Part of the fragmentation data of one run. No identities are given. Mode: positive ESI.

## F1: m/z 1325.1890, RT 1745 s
strong (>30%): 1295.620 1308.034 1307.312 1279.166 1180.474 673.558 674.469
medium (5-30%): 1290.481 604.371 736.466 1276.464 1251.343 1261.536 742.383 1315.218 1154.215 1069.327 1272.243 1280.974 1286.642 1181.820 970.058 1132.911 1267.831 985.894 1126.960

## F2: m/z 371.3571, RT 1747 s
strong (>30%): 244.168 260.228 245.169 234.171 288.237 258.215 162.087 289.226 274.210 259.202 261.202 190.122 136.057 149.051 135.036 204.140 216.153 161.084 163.079 220.178 243.181 148.075 275.301 203.212 147.142 189.127 176.103 230.150 235.177 205.126
medium (5-30%): 215.178 150.083 287.290 175.097 233.206 219.187

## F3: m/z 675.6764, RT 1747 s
strong (>30%): 306.174 305.171 307.187
medium (5-30%): 369.329 657.460 370.319
weak (<5%): 371.434 615.509 658.577

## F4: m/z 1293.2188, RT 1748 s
strong (>30%): 1041.728 1042.775
medium (5-30%): 1081.886 1275.803 1039.721 1059.611 1098.917 1234.080 1082.764 1060.982 1223.882 1209.830 1110.778 1236.748 1238.658 789.589 1097.856 1040.633 1235.106 843.455 1225.029 1102.881 1250.356 857.557 1113.115 953.596 1146.609 1192.151
weak (<5%): 1263.926 1120.284 830.601 995.695 1116.523 1109.927 1083.556 1237.888

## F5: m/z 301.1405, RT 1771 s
strong (>30%): 240.296 245.295 203.216
medium (5-30%): 259.140 283.239 229.255 189.214 241.171 284.317 260.926 232.008
weak (<5%): 257.298 81.082 161.079 244.058 97.071 197.069 173.151

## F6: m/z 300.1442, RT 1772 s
strong (>30%): 283.298
medium (5-30%): 272.215 216.221 240.253 245.129 223.138 273.248 197.976 258.098
weak (<5%): 222.191

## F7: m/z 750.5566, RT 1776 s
strong (>30%): 732.542 321.236 733.553 626.547 665.384 322.240 370.424 690.626 614.150 692.377
medium (5-30%): 382.269 369.254 705.516 715.516 381.183 390.371 494.145 742.223 615.070 540.427 531.512 704.158 416.117 537.539 714.599 425.337 227.761 722.854 727.253 562.424 447.444 674.295 579.449 561.325 394.242 417.428

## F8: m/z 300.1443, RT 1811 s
strong (>30%): 283.170 282.355
medium (5-30%): 114.086 244.969 208.266 241.102 218.796 123.115 243.275 173.068 185.901
weak (<5%): 212.069 106.070

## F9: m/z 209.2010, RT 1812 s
strong (>30%): 148.956 190.973 166.930
medium (5-30%): 138.992 182.063
weak (<5%): 100.062 152.106 152.985 167.867

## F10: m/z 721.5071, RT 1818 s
strong (>30%): 371.163 184.074 357.150 123.042 595.342 469.196 216.784
medium (5-30%): 124.027 665.773 388.152 255.122 200.134 93.996 303.138

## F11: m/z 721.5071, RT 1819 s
strong (>30%): 703.553 661.431 595.316 586.112 636.193 663.358 585.186 702.628
medium (5-30%): 704.623 647.220 685.540 597.504 551.477 660.700 662.325 650.461 712.904 443.357 591.409 596.377 371.108 645.380 658.266 327.198 601.551 629.443 573.480 184.113 284.921 479.328 465.406 449.309 531.304 705.402 385.971 675.380

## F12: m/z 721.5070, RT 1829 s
strong (>30%): 371.163 595.338 357.148 508.573 195.097 184.072 123.043 430.300 159.946 540.651 577.768 245.002 599.600 138.112 408.085

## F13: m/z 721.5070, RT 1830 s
strong (>30%): 661.403 703.668 595.241 636.285 702.589 704.569
medium (5-30%): 663.462 686.565 584.933 607.345 685.486 585.979 664.154 647.399 461.158 548.479 457.126 549.316 351.128 700.953 676.598 678.407 679.495 491.317 591.312 420.072 658.502 502.249 311.133 694.544 533.426 675.498 371.127 643.401 397.345 619.296

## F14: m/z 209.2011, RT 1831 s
strong (>30%): 148.960 190.978 166.949
medium (5-30%): 182.196 139.017 189.883
weak (<5%): 134.881 191.956

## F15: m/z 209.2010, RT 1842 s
strong (>30%): 148.972 191.041 167.023
medium (5-30%): 139.044 190.163
weak (<5%): 153.193

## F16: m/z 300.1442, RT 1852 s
strong (>30%): 283.327 282.349 242.267 168.011
medium (5-30%): 239.176 72.076 241.279 142.100 245.188 258.180 138.033 118.009 240.078

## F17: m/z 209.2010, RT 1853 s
strong (>30%): 148.897 190.986 166.973
medium (5-30%): 182.172 138.996
weak (<5%): 100.079 189.869 191.877

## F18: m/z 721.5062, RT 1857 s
strong (>30%): 371.163 184.074 123.041 716.109 372.172 299.840 626.659 473.908 346.952 153.939 101.045 353.772 458.763 347.113 488.975 305.845

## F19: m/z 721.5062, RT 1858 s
strong (>30%): 721.502 703.484 661.492
medium (5-30%): 636.170 704.352 595.284 663.239 647.243 702.461 584.973 616.657 532.984 637.070 479.229 585.995 662.556 565.367 567.419 573.204 607.212 603.137 687.269 619.368 387.125 443.108 469.211 373.121 559.319 631.119 645.332 686.542 583.910
weak (<5%): 359.283 606.112 677.587 634.586

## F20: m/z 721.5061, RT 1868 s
strong (>30%): 661.474 595.361 703.726 704.634 702.967 636.340 585.259 586.294 633.598 663.455 637.151 685.334
medium (5-30%): 534.371 677.203 686.624 597.564 665.307 662.396 577.233 607.250 574.411 657.552 443.208 469.340 591.352 635.136 464.344 371.311 575.431 465.435 691.796 491.300 639.729 561.606 431.461 386.112

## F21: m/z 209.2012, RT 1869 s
strong (>30%): 148.966 191.026 166.983
medium (5-30%): 139.072
weak (<5%): 167.908

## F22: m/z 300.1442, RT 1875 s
strong (>30%): 282.283
medium (5-30%): 283.062 242.086 266.050 207.156 237.295 155.204 222.986

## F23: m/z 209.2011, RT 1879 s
strong (>30%): 149.002 191.002 166.938
medium (5-30%): 182.116 139.132
weak (<5%): 100.088

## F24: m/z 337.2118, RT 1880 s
strong (>30%): 319.246
medium (5-30%): 279.016 277.096 261.069 320.293 291.049 281.185 235.098 177.105 302.177 279.914 278.097 191.200 125.081 225.275 283.258 123.083 207.026 151.096 195.001 263.062
weak (<5%): 199.029 294.999 109.075 118.909 309.307 221.237 329.362 301.157 187.221 275.150 303.262 255.098 95.100 158.968 165.046

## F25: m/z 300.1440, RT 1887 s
strong (>30%): 283.223 245.059
medium (5-30%): 244.064 271.007 165.148 226.118
weak (<5%): 218.938 257.968

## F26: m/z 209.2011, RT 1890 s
strong (>30%): 148.949 190.940 166.931
medium (5-30%): 182.179 138.980 100.112
weak (<5%): 163.089 153.066

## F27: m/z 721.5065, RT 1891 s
strong (>30%): 371.163 372.165 357.144 184.073 195.100 174.899 636.101 660.423 216.862 334.726 115.053

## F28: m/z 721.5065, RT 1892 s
strong (>30%): 721.507 703.484 595.337 661.374 704.382 636.303
medium (5-30%): 663.557 637.231 702.590 607.303 705.300 585.268 662.631 591.284 567.239 371.213 597.492 469.201 515.378 535.311 481.519 665.477 658.322 393.194 632.461 588.986 489.368 602.463 547.232 532.743 686.625 509.359 694.593 443.174 285.235
weak (<5%): 383.389

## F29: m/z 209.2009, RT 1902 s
strong (>30%): 191.008 148.947 166.918
medium (5-30%): 139.144 182.231
weak (<5%): 167.974 192.195 151.057

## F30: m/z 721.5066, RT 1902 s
strong (>30%): 371.164 357.147 595.341 372.168 123.042 501.826 217.777 184.073 422.479 294.080 107.966 100.945 230.761 611.937
medium (5-30%): 374.787 255.121 515.968 527.328 246.213 338.690

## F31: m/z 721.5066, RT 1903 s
strong (>30%): 721.509 703.536 595.385
medium (5-30%): 661.665 636.315 702.530 660.863 663.260 704.494 637.005 585.052 664.397 685.615 525.886 505.456 517.298 373.156 601.570
weak (<5%): 327.192 647.456 579.341 547.572 283.168 461.271 713.106 387.179 353.155 648.736 371.359 619.416 653.024 361.309 674.694 531.488 639.650 597.530

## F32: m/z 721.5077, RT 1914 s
strong (>30%): 703.556 661.639 636.302 595.357 704.572 662.995 585.279 637.111 702.837 597.554
medium (5-30%): 684.844 596.259 677.620 657.463 660.821 623.316 658.445 713.200 591.414 686.392 418.110 647.507 588.524 383.065 694.308 380.240 679.457 665.442 227.021 586.152 465.351 603.035 574.486 441.241 559.498 531.253

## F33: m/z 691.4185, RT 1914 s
strong (>30%): 357.147 673.499 371.163 343.131 413.267
medium (5-30%): 301.143 358.145 181.083 467.246 215.122 274.162 385.177
weak (<5%): 606.194 100.094 190.871 269.189 375.218

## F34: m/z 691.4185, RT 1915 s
strong (>30%): 413.242
medium (5-30%): 301.130 673.666
weak (<5%): 631.265 357.133 674.640 672.722 633.197

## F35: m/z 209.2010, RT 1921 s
strong (>30%): 148.925 190.931 166.937
medium (5-30%): 182.216 139.033
weak (<5%): 191.955

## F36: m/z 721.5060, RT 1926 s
strong (>30%): 661.308 703.575 636.113 595.247 663.261 585.050 685.268
medium (5-30%): 704.451 702.586 637.056 591.324 586.166 706.575 658.959 596.753 686.483 465.420 633.192 443.321 646.882 533.282 673.346 250.902 479.158 459.328 407.251 346.241 631.623 549.012 325.130 621.339 351.184 605.310 531.206 535.197 387.164

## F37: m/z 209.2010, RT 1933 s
strong (>30%): 148.999 191.066 167.018
medium (5-30%): 139.006
weak (<5%): 153.156 150.983 188.900 168.078

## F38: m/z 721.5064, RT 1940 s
strong (>30%): 703.541 661.204 636.221 595.402 637.209 702.635 704.392 663.138
medium (5-30%): 591.311 585.085 586.078 685.726 573.416 575.274 519.330 387.260 547.422 461.288 442.144 443.322 529.470 533.553 647.176 685.030 549.355 694.833 633.426 609.666 385.198 659.492 505.357 517.246 617.389 676.629 641.756 469.165

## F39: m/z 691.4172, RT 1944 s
strong (>30%): 357.147 673.499 413.267 343.131 371.164 301.141
medium (5-30%): 358.149 385.178 332.115 498.779 195.099 328.188 211.022 160.102 174.968 327.147 247.157 213.216 101.057
weak (<5%): 472.077 149.052

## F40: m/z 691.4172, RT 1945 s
strong (>30%): 413.181
medium (5-30%): 301.052 673.367
weak (<5%): 631.457 674.315 555.059 357.123

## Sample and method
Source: Homo sapiens
Acquired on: LTQ Velos ETD
Clinical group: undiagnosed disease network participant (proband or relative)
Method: LC-MS/MS lipidomics positive mode
Material: blood plasma
Study: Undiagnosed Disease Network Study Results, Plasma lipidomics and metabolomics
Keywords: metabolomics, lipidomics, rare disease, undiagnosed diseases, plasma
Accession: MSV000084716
